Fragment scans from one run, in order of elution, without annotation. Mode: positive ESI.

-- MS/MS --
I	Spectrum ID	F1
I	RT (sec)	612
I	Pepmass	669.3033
peak_mz=604.1088; ab=0.09 | peak_mz=390.1884; ab=0.15 | peak_mz=389.1880; ab=0.50 | peak_mz=359.1742; ab=0.08 | peak_mz=357.1603; ab=0.13 |
peak_mz=347.1679; ab=0.08 | peak_mz=346.1606; ab=0.31 | peak_mz=345.1599; ab=1.00 | peak_mz=315.1455; ab=0.07 | peak_mz=287.1724; ab=0.08 |
peak_mz=281.1276; ab=0.29 | peak_mz=280.1181; ab=0.08 | peak_mz=279.1120; ab=0.30 | peak_mz=185.1004; ab=0.06

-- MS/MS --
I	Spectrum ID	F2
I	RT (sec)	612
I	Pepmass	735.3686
peak_mz=409.1441; ab=0.12 | peak_mz=381.1739; ab=0.17 | peak_mz=365.2061; ab=0.09 | peak_mz=364.2003; ab=0.16 | peak_mz=352.1610; ab=0.12 |
peak_mz=335.1705; ab=0.16 | peak_mz=309.1573; ab=0.14 | peak_mz=221.1331; ab=0.14 | peak_mz=198.1133; ab=0.08 | peak_mz=178.0838; ab=0.13 |
peak_mz=166.0942; ab=0.08 | peak_mz=145.0884; ab=0.17 | peak_mz=144.0816; ab=1.00 | peak_mz=143.0764; ab=0.09

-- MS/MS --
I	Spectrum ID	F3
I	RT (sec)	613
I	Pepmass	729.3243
peak_mz=729.3277; ab=0.97 | peak_mz=450.2107; ab=0.13 | peak_mz=449.2047; ab=0.26 | peak_mz=350.1629; ab=0.10 | peak_mz=349.1542; ab=0.15 |
peak_mz=333.1218; ab=0.08 | peak_mz=282.1327; ab=0.20 | peak_mz=281.1285; ab=0.99 | peak_mz=279.1115; ab=0.06 | peak_mz=249.1034; ab=0.13 |
peak_mz=223.1219; ab=0.07 | peak_mz=222.1092; ab=0.21 | peak_mz=221.1077; ab=1.00 | peak_mz=144.0807; ab=0.12

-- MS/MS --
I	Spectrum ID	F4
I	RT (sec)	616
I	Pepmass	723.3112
peak_mz=589.1409; ab=0.05 | peak_mz=374.1555; ab=0.30 | peak_mz=373.1523; ab=1.00 | peak_mz=347.3625; ab=0.05 | peak_mz=341.3203; ab=0.06 |
peak_mz=331.3231; ab=0.05 | peak_mz=303.1149; ab=0.05 | peak_mz=302.0971; ab=0.07 | peak_mz=301.0935; ab=0.16 | peak_mz=282.1284; ab=0.06 |
peak_mz=281.1270; ab=0.06 | peak_mz=279.1114; ab=0.14 | peak_mz=221.1230; ab=0.06 | peak_mz=213.8353; ab=0.05

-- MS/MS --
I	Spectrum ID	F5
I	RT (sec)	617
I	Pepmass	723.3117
peak_mz=721.3430; ab=0.12 | peak_mz=590.2717; ab=0.08 | peak_mz=396.7872; ab=0.08 | peak_mz=375.1476; ab=0.19 | peak_mz=374.1518; ab=0.44 |
peak_mz=373.1513; ab=1.00 | peak_mz=332.1713; ab=0.07 | peak_mz=323.2361; ab=0.09 | peak_mz=302.1006; ab=0.20 | peak_mz=301.2307; ab=0.07 |
peak_mz=301.0936; ab=0.23 | peak_mz=281.1266; ab=0.12 | peak_mz=166.0891; ab=0.08 | peak_mz=135.0019; ab=0.08

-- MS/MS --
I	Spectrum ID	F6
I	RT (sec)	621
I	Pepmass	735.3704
peak_mz=733.3468; ab=0.08 | peak_mz=381.1846; ab=0.09 | peak_mz=365.2046; ab=0.13 | peak_mz=364.2019; ab=0.33 | peak_mz=332.1798; ab=0.07 |
peak_mz=322.1534; ab=0.07 | peak_mz=321.1599; ab=0.12 | peak_mz=309.1573; ab=0.15 | peak_mz=281.1307; ab=0.12 | peak_mz=222.1288; ab=0.07 |
peak_mz=221.1243; ab=0.18 | peak_mz=178.0857; ab=0.11 | peak_mz=145.0851; ab=0.27 | peak_mz=144.0808; ab=1.00

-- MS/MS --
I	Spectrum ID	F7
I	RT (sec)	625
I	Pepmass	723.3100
peak_mz=553.1046; ab=0.10 | peak_mz=374.3012; ab=0.10 | peak_mz=374.1542; ab=0.32 | peak_mz=373.1531; ab=0.87 | peak_mz=341.1308; ab=0.12 |
peak_mz=303.1082; ab=0.17 | peak_mz=302.0929; ab=0.21 | peak_mz=301.0931; ab=1.00 | peak_mz=283.1333; ab=0.14 | peak_mz=282.1295; ab=0.10 |
peak_mz=281.1274; ab=0.32 | peak_mz=279.1158; ab=0.25 | peak_mz=263.1536; ab=0.14 | peak_mz=135.0063; ab=0.12

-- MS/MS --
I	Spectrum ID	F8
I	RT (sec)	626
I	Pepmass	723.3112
peak_mz=375.1565; ab=0.11 | peak_mz=374.1516; ab=0.18 | peak_mz=373.1531; ab=0.72 | peak_mz=341.1226; ab=0.14 | peak_mz=326.0831; ab=0.09 |
peak_mz=307.0896; ab=0.10 | peak_mz=303.1118; ab=0.12 | peak_mz=302.0911; ab=0.10 | peak_mz=301.0971; ab=1.00 | peak_mz=289.0718; ab=0.08 |
peak_mz=281.1277; ab=0.18 | peak_mz=279.1140; ab=0.23 | peak_mz=278.0591; ab=0.07 | peak_mz=155.1804; ab=0.07

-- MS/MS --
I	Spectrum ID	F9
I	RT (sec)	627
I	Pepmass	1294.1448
peak_mz=952.1378; ab=0.11 | peak_mz=913.6113; ab=0.12 | peak_mz=893.2657; ab=0.12 | peak_mz=778.4175; ab=0.10 | peak_mz=717.1465; ab=0.18 |
peak_mz=377.1881; ab=0.10 | peak_mz=374.1476; ab=0.36 | peak_mz=373.1524; ab=1.00 | peak_mz=341.1212; ab=0.11 | peak_mz=303.1096; ab=0.26 |
peak_mz=301.0928; ab=0.28 | peak_mz=281.1182; ab=0.18 | peak_mz=210.1143; ab=0.10 | peak_mz=114.8949; ab=0.11

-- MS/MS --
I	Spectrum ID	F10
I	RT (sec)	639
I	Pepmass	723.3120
peak_mz=375.1619; ab=0.06 | peak_mz=374.1534; ab=0.34 | peak_mz=373.1520; ab=1.00 | peak_mz=359.1382; ab=0.03 | peak_mz=342.1235; ab=0.04 |
peak_mz=321.1193; ab=0.05 | peak_mz=304.1156; ab=0.19 | peak_mz=303.1104; ab=0.48 | peak_mz=301.0922; ab=0.03 | peak_mz=282.1319; ab=0.15 |
peak_mz=281.1284; ab=0.86 | peak_mz=277.0979; ab=0.03 | peak_mz=196.7847; ab=0.03 | peak_mz=144.0789; ab=0.08

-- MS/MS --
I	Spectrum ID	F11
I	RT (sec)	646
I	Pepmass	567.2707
peak_mz=567.2772; ab=1.00 | peak_mz=535.2396; ab=0.07 | peak_mz=507.2570; ab=0.04 | peak_mz=411.1762; ab=0.04 | peak_mz=398.2011; ab=0.04 |
peak_mz=397.1870; ab=0.06 | peak_mz=383.1701; ab=0.04 | peak_mz=347.1742; ab=0.19 | peak_mz=345.1583; ab=0.12 | peak_mz=261.1399; ab=0.05 |
peak_mz=223.1116; ab=0.04 | peak_mz=222.1121; ab=0.07 | peak_mz=221.1090; ab=0.24 | peak_mz=117.0664; ab=0.04

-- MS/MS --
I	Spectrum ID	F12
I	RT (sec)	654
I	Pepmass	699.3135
peak_mz=699.3214; ab=0.13 | peak_mz=421.2052; ab=0.12 | peak_mz=420.1964; ab=0.22 | peak_mz=419.1936; ab=1.00 | peak_mz=375.1622; ab=0.08 |
peak_mz=350.1477; ab=0.09 | peak_mz=349.1533; ab=0.15 | peak_mz=282.1278; ab=0.14 | peak_mz=281.1303; ab=0.76 | peak_mz=266.1380; ab=0.18 |
peak_mz=265.1329; ab=0.38 | peak_mz=222.1154; ab=0.09 | peak_mz=221.1056; ab=0.13 | peak_mz=201.8509; ab=0.08

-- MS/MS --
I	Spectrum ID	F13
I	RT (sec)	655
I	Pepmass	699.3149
peak_mz=699.3064; ab=0.15 | peak_mz=475.2027; ab=0.05 | peak_mz=421.2012; ab=0.06 | peak_mz=420.1956; ab=0.27 | peak_mz=419.1937; ab=1.00 |
peak_mz=375.1752; ab=0.07 | peak_mz=351.1668; ab=0.07 | peak_mz=349.1537; ab=0.13 | peak_mz=282.1307; ab=0.11 | peak_mz=281.1288; ab=0.23 |
peak_mz=265.1344; ab=0.21 | peak_mz=249.1023; ab=0.05 | peak_mz=221.1059; ab=0.04 | peak_mz=97.9822; ab=0.04

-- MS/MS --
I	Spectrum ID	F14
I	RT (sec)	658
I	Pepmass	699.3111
peak_mz=419.1916; ab=0.17 | peak_mz=352.1694; ab=0.09 | peak_mz=351.1687; ab=1.00 | peak_mz=319.1442; ab=0.12 | peak_mz=281.1311; ab=0.12 |
peak_mz=279.1020; ab=0.08 | peak_mz=265.0921; ab=0.10 | peak_mz=250.0818; ab=0.08 | peak_mz=225.1338; ab=0.09 | peak_mz=222.0916; ab=0.11 |
peak_mz=197.1067; ab=0.08 | peak_mz=171.0986; ab=0.06 | peak_mz=170.0946; ab=0.09 | peak_mz=144.0864; ab=0.08

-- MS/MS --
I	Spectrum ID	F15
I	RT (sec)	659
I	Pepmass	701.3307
peak_mz=419.1890; ab=0.11 | peak_mz=352.1707; ab=0.23 | peak_mz=351.1687; ab=1.00 | peak_mz=349.1526; ab=0.09 | peak_mz=320.1465; ab=0.11 |
peak_mz=282.1107; ab=0.20 | peak_mz=281.1319; ab=0.09 | peak_mz=251.0798; ab=0.06 | peak_mz=224.1328; ab=0.06 | peak_mz=222.0924; ab=0.06 |
peak_mz=197.1117; ab=0.09 | peak_mz=170.0953; ab=0.16 | peak_mz=144.0807; ab=0.11 | peak_mz=139.0403; ab=0.07

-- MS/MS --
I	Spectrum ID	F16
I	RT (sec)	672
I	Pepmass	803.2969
peak_mz=803.2990; ab=0.14 | peak_mz=673.2369; ab=0.11 | peak_mz=573.9883; ab=0.11 | peak_mz=517.1340; ab=0.13 | peak_mz=350.1599; ab=0.13 |
peak_mz=349.1553; ab=0.18 | peak_mz=324.0793; ab=0.13 | peak_mz=290.1324; ab=0.16 | peak_mz=257.9144; ab=0.12 | peak_mz=250.1434; ab=0.16 |
peak_mz=249.1382; ab=0.23 | peak_mz=145.0877; ab=0.38 | peak_mz=144.0811; ab=1.00 | peak_mz=115.0658; ab=0.13

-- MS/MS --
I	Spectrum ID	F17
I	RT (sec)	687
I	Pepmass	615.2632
peak_mz=615.2668; ab=1.00 | peak_mz=583.2446; ab=0.14 | peak_mz=514.2069; ab=0.09 | peak_mz=513.1904; ab=0.10 | peak_mz=481.1587; ab=0.09 |
peak_mz=418.1723; ab=0.10 | peak_mz=417.1815; ab=0.33 | peak_mz=401.1813; ab=0.22 | peak_mz=331.1406; ab=0.11 | peak_mz=232.0938; ab=0.11 |
peak_mz=223.1162; ab=0.08 | peak_mz=222.1091; ab=0.12 | peak_mz=188.1058; ab=0.09 | peak_mz=154.0865; ab=0.15

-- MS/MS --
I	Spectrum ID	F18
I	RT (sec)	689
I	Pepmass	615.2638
peak_mz=615.2656; ab=1.00 | peak_mz=583.2390; ab=0.09 | peak_mz=545.2120; ab=0.16 | peak_mz=514.2024; ab=0.12 | peak_mz=513.2032; ab=0.14 |
peak_mz=481.2048; ab=0.12 | peak_mz=417.1770; ab=0.37 | peak_mz=403.1732; ab=0.09 | peak_mz=402.1753; ab=0.09 | peak_mz=401.1818; ab=0.30 |
peak_mz=244.0913; ab=0.16 | peak_mz=223.1090; ab=0.09 | peak_mz=222.1094; ab=0.18 | peak_mz=154.0906; ab=0.15

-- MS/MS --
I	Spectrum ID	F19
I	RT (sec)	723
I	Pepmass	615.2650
peak_mz=615.2654; ab=1.00 | peak_mz=584.2394; ab=0.08 | peak_mz=583.2364; ab=0.10 | peak_mz=514.1990; ab=0.10 | peak_mz=513.1964; ab=0.18 |
peak_mz=481.1701; ab=0.07 | peak_mz=417.1792; ab=0.07 | peak_mz=404.1689; ab=0.04 | peak_mz=403.1650; ab=0.06 | peak_mz=402.1870; ab=0.06 |
peak_mz=401.1795; ab=0.20 | peak_mz=384.1779; ab=0.03 | peak_mz=230.0823; ab=0.07 | peak_mz=222.1129; ab=0.04

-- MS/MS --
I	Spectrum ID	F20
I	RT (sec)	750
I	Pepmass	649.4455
peak_mz=649.4508; ab=1.00 | peak_mz=632.3734; ab=0.04 | peak_mz=619.3777; ab=0.04 | peak_mz=517.2597; ab=0.04 | peak_mz=516.0201; ab=0.03 |
peak_mz=515.2654; ab=0.04 | peak_mz=504.2069; ab=0.04 | peak_mz=487.2705; ab=0.03 | peak_mz=337.2319; ab=0.03 | peak_mz=329.2476; ab=0.04 |
peak_mz=319.2188; ab=0.03 | peak_mz=226.9434; ab=0.03 | peak_mz=164.9288; ab=0.03 | peak_mz=139.0460; ab=0.04

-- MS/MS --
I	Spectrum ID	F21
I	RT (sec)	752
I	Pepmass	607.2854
peak_mz=605.4202; ab=1.00 | peak_mz=586.9628; ab=0.05 | peak_mz=576.4080; ab=0.05 | peak_mz=548.2707; ab=0.07 | peak_mz=547.2657; ab=0.06 |
peak_mz=452.9601; ab=0.04 | peak_mz=433.2492; ab=0.05 | peak_mz=337.8572; ab=0.04 | peak_mz=320.8852; ab=0.04 | peak_mz=265.9667; ab=0.06 |
peak_mz=262.0923; ab=0.04 | peak_mz=249.0542; ab=0.05 | peak_mz=227.0604; ab=0.04 | peak_mz=136.1069; ab=0.04

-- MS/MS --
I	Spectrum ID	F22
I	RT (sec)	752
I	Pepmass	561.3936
peak_mz=561.3963; ab=1.00 | peak_mz=516.6860; ab=0.04 | peak_mz=450.3934; ab=0.04 | peak_mz=427.8277; ab=0.04 | peak_mz=421.3316; ab=0.05 |
peak_mz=371.3936; ab=0.04 | peak_mz=288.9325; ab=0.04 | peak_mz=269.2165; ab=0.03 | peak_mz=216.2694; ab=0.04 | peak_mz=208.9362; ab=0.04 |
peak_mz=197.0865; ab=0.03 | peak_mz=158.9571; ab=0.04 | peak_mz=149.1267; ab=0.03 | peak_mz=109.9697; ab=0.03

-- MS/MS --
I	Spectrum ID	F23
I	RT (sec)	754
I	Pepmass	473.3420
peak_mz=473.3428; ab=1.00 | peak_mz=471.4799; ab=0.07 | peak_mz=405.3130; ab=0.07 | peak_mz=377.3937; ab=0.06 | peak_mz=371.2288; ab=0.07 |
peak_mz=370.3550; ab=0.07 | peak_mz=353.2894; ab=0.08 | peak_mz=226.9050; ab=0.06 | peak_mz=205.0876; ab=0.07 | peak_mz=178.0819; ab=0.06 |
peak_mz=170.1043; ab=0.06 | peak_mz=154.0003; ab=0.07 | peak_mz=152.9991; ab=0.08 | peak_mz=119.0842; ab=0.07

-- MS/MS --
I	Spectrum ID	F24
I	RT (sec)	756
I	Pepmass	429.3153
peak_mz=429.3183; ab=1.00 | peak_mz=423.4338; ab=0.06 | peak_mz=327.0797; ab=0.08 | peak_mz=324.3246; ab=0.07 | peak_mz=215.0125; ab=0.06 |
peak_mz=206.2262; ab=0.06 | peak_mz=195.9870; ab=0.07 | peak_mz=177.0103; ab=0.09 | peak_mz=159.1804; ab=0.09 | peak_mz=158.9595; ab=0.06 |
peak_mz=157.1080; ab=0.08 | peak_mz=155.0020; ab=0.09

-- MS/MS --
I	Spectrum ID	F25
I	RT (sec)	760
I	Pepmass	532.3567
peak_mz=532.3561; ab=1.00 | peak_mz=530.4241; ab=0.07 | peak_mz=525.3665; ab=0.09 | peak_mz=475.1287; ab=0.08 | peak_mz=433.2490; ab=0.07 |
peak_mz=371.1779; ab=0.08 | peak_mz=366.8232; ab=0.07 | peak_mz=353.2996; ab=0.07 | peak_mz=353.1350; ab=0.07 | peak_mz=298.0604; ab=0.07 |
peak_mz=271.0116; ab=0.08 | peak_mz=226.9570; ab=0.11 | peak_mz=226.9392; ab=0.07 | peak_mz=181.0819; ab=0.07

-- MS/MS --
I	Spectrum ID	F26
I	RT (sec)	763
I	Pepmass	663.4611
peak_mz=663.4661; ab=1.00 | peak_mz=661.0382; ab=0.06 | peak_mz=602.1290; ab=0.05 | peak_mz=557.0158; ab=0.06 | peak_mz=546.3480; ab=0.05 |
peak_mz=463.2868; ab=0.06 | peak_mz=371.1479; ab=0.05 | peak_mz=311.2929; ab=0.06 | peak_mz=282.8188; ab=0.07 | peak_mz=281.1177; ab=0.05 |
peak_mz=280.9242; ab=0.05 | peak_mz=270.9695; ab=0.05 | peak_mz=184.0755; ab=0.07 | peak_mz=158.9595; ab=0.07

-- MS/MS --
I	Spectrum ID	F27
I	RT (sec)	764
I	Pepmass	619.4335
peak_mz=619.4379; ab=1.00 | peak_mz=588.4836; ab=0.04 | peak_mz=465.6932; ab=0.04 | peak_mz=458.2711; ab=0.04 | peak_mz=255.8821; ab=0.04 |
peak_mz=251.1761; ab=0.04 | peak_mz=247.1766; ab=0.04 | peak_mz=227.1777; ab=0.04 | peak_mz=219.0088; ab=0.05 | peak_mz=200.9511; ab=0.07 |
peak_mz=199.0022; ab=0.04 | peak_mz=184.8946; ab=0.04 | peak_mz=141.0483; ab=0.04 | peak_mz=132.8367; ab=0.05

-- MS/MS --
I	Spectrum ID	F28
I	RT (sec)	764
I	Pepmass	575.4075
peak_mz=575.4109; ab=1.00 | peak_mz=573.5255; ab=0.07 | peak_mz=573.3933; ab=0.08 | peak_mz=542.2988; ab=0.07 | peak_mz=510.3714; ab=0.08 |
peak_mz=506.0998; ab=0.07 | peak_mz=372.1762; ab=0.08 | peak_mz=371.1671; ab=0.19 | peak_mz=255.0010; ab=0.07 | peak_mz=226.9527; ab=0.08 |
peak_mz=197.9760; ab=0.06 | peak_mz=184.8892; ab=0.06 | peak_mz=129.9907; ab=0.06 | peak_mz=117.0706; ab=0.07

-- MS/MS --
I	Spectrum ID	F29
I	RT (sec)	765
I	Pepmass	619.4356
peak_mz=619.4384; ab=1.00 | peak_mz=565.2468; ab=0.06 | peak_mz=498.0360; ab=0.05 | peak_mz=486.0969; ab=0.05 | peak_mz=485.1104; ab=0.09 |
peak_mz=359.8957; ab=0.05 | peak_mz=349.7621; ab=0.05 | peak_mz=243.1220; ab=0.05 | peak_mz=227.9429; ab=0.05 | peak_mz=227.9009; ab=0.07 |
peak_mz=200.9524; ab=0.05 | peak_mz=183.1097; ab=0.06 | peak_mz=158.9652; ab=0.06 | peak_mz=99.0826; ab=0.05

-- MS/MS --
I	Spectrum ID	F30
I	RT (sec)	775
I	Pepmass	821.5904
peak_mz=821.5961; ab=1.00 | peak_mz=807.5861; ab=0.08 | peak_mz=623.7221; ab=0.11 | peak_mz=498.8914; ab=0.08 | peak_mz=431.9263; ab=0.07 |
peak_mz=407.9706; ab=0.08 | peak_mz=397.2362; ab=0.08 | peak_mz=362.9369; ab=0.08 | peak_mz=310.1921; ab=0.10 | peak_mz=304.9841; ab=0.08 |
peak_mz=294.9328; ab=0.07 | peak_mz=226.9556; ab=0.21 | peak_mz=158.9686; ab=0.08 | peak_mz=129.9887; ab=0.08

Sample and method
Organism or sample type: Psychotria acuminata
Instrument: impact
Preparation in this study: Plant extracts analysed at 10x, 20x or 100x dilution by LC-MS/MS on a Bruker impact QTOF.
Sample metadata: dose: 100x dilution; material: plant extract
Study: Psychotria Plant Extracts
Tags: Psychotria, Plant
